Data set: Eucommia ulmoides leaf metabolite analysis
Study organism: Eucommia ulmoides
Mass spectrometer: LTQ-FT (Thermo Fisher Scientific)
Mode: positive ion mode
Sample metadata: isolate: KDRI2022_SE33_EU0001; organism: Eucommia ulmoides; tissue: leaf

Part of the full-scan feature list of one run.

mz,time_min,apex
215.016,8.12,3.1e4
210.061,8.12,1.8e4
235.181,8.20,5.1e4
235.178,8.20,2.6e4
615.026,8.20,1.4e4
615.011,8.23,1.8e4
380.032,8.26,3.1e4
621.053,8.26,1.6e4
365.105,8.26,1.4e4
373.147,8.29,5.9e4
235.181,8.29,4.8e4
308.021,8.29,3.0e4
429.025,8.29,2.4e4
377.042,8.29,2.2e4
256.043,8.29,2.0e4
423.008,8.29,2.0e4
404.035,8.29,1.9e4
829.046,8.29,1.8e4
351.165,8.29,1.5e4
637.018,8.29,1.4e4
500.049,8.29,1.4e4
215.017,8.46,1.8e4
235.180,8.49,5.6e4
380.032,8.49,3.1e4
379.039,8.49,1.5e4
351.165,8.51,1.3e4
235.181,8.59,4.9e4
368.192,8.59,2.6e4
565.174,8.59,1.5e4
377.042,8.62,2.1e4
308.021,8.64,1.5e4
235.181,8.77,4.2e4
309.998,8.82,3.1e4
377.042,8.82,2.1e4
235.180,8.92,5.0e4
1118.723,8.97,1.6e4
235.181,9.00,5.7e4
368.192,9.00,2.5e4
351.165,9.00,1.5e4
810.875,9.00,1.4e4
309.998,9.10,3.7e4
377.042,9.10,2.2e4
379.039,9.10,1.5e4
380.032,9.38,2.4e4
629.191,9.68,5.2e4
624.235,9.68,5.2e4
607.209,9.68,3.2e4
314.145,9.68,2.9e4
319.100,9.68,2.8e4
377.042,9.68,1.8e4
291.105,9.68,1.6e4
349.111,9.68,1.3e4
283.139,9.71,7.6e4
305.121,9.71,6.9e4
300.165,9.71,5.0e4
497.148,9.71,4.9e4
309.998,9.71,3.1e4
308.001,9.71,3.1e4
305.114,9.71,2.3e4
283.133,9.71,2.0e4
350.124,9.71,1.9e4
513.113,9.71,1.4e4
283.137,9.71,1.3e4
615.036,9.74,5.8e4
210.061,9.74,3.2e4
807.064,9.74,2.5e4
256.043,9.74,1.7e4
308.021,9.74,1.6e4
394.171,9.74,1.6e4
407.032,9.74,1.4e4
453.122,9.77,6.5e4
261.095,9.77,5.9e4
661.114,9.77,5.4e4
256.139,9.77,5.4e4
261.090,9.77,1.7e4
565.174,9.77,1.4e4
235.180,9.80,4.6e4
380.032,9.80,2.8e4
469.087,9.80,1.5e4
379.039,9.80,1.4e4
368.192,9.83,2.5e4
377.042,9.86,1.4e4
235.181,9.91,4.5e4
332.134,9.99,4.7e4
332.127,9.99,1.4e4
377.042,10.01,1.3e4
351.165,10.22,1.7e4
380.032,10.38,2.6e4
377.042,10.38,1.7e4
291.105,10.46,2.0e4
291.105,10.54,3.0e4
399.126,10.62,1.6e4
399.126,10.64,1.7e4
394.171,10.64,1.5e4
377.042,10.75,1.7e4
380.032,10.86,2.8e4
235.181,10.89,4.5e4
235.181,10.99,5.1e4
235.181,11.07,4.2e4
308.001,11.07,3.5e4
380.032,11.13,3.0e4
379.039,11.13,1.3e4
235.181,11.29,4.0e4
309.998,11.32,2.7e4
408.150,11.46,1.5e4
368.192,11.54,2.5e4
235.181,11.59,5.0e4
308.001,11.59,3.5e4
380.032,11.59,2.4e4
309.998,11.74,2.9e4
380.032,11.74,2.4e4
308.001,11.80,3.0e4
275.110,11.80,2.5e4
494.133,11.80,2.0e4
309.998,11.82,2.3e4
380.032,11.96,2.8e4
309.998,12.03,2.7e4
319.100,12.03,2.6e4
314.145,12.03,2.5e4
373.147,12.09,6.6e4
408.150,12.11,4.3e4
377.042,12.16,1.9e4
402.137,12.16,1.3e4
413.106,12.19,7.4e4
380.032,12.19,3.1e4
309.998,12.19,3.0e4
368.192,12.19,2.8e4
408.139,12.19,1.5e4
413.094,12.19,1.4e4
261.095,12.30,1.9e4
235.181,12.33,3.9e4
377.042,12.33,1.7e4
235.181,12.38,5.3e4
368.192,12.43,3.1e4
575.159,12.43,2.9e4
570.203,12.43,2.7e4
408.150,12.43,2.6e4
399.126,12.43,1.6e4
235.181,12.46,4.7e4
309.998,12.46,2.6e4
532.187,12.46,1.7e4
537.143,12.46,1.6e4
373.138,12.46,1.3e4
380.032,12.65,2.9e4
399.126,12.65,1.4e4
811.419,12.67,2.9e4
607.265,12.67,1.5e4
379.039,12.67,1.4e4
374.151,12.67,1.4e4
235.181,12.70,4.7e4
377.042,12.70,2.0e4
371.131,12.70,1.7e4
539.159,12.70,1.5e4
399.122,12.81,1.4e4
394.171,12.83,7.6e4
775.264,12.83,2.1e4
399.115,12.83,1.7e4
369.116,12.83,1.3e4
364.160,12.86,1.7e4
371.132,12.89,2.5e4
235.180,12.94,4.8e4
379.039,12.99,1.3e4
463.215,13.02,1.9e4
557.221,13.02,1.7e4
1123.679,13.05,4.5e4
275.110,13.05,3.3e4
369.116,13.05,2.6e4
665.227,13.05,2.4e4
366.176,13.05,1.9e4
601.211,13.05,1.8e4
509.284,13.05,1.7e4
761.249,13.05,1.3e4
364.160,13.08,4.0e4
803.223,13.08,4.0e4
408.139,13.08,2.5e4
413.094,13.08,2.5e4
373.113,13.08,2.3e4
413.101,13.08,2.0e4
759.233,13.08,2.0e4
798.268,13.08,1.4e4
374.150,13.13,2.0e4
763.264,13.16,3.9e4
741.282,13.16,1.5e4
719.274,13.20,1.9e4
435.117,13.20,1.9e4
373.143,13.25,5.4e4
718.337,13.25,4.6e4
368.182,13.25,4.0e4
368.188,13.25,2.9e4
625.269,13.25,2.1e4
361.643,13.25,1.9e4
671.201,13.25,1.8e4
399.126,13.25,1.6e4
389.121,13.25,1.5e4
373.138,13.29,7.3e4
720.298,13.29,7.2e4
718.315,13.29,6.5e4
723.293,13.29,6.0e4
333.155,13.29,5.3e4
370.139,13.29,4.9e4
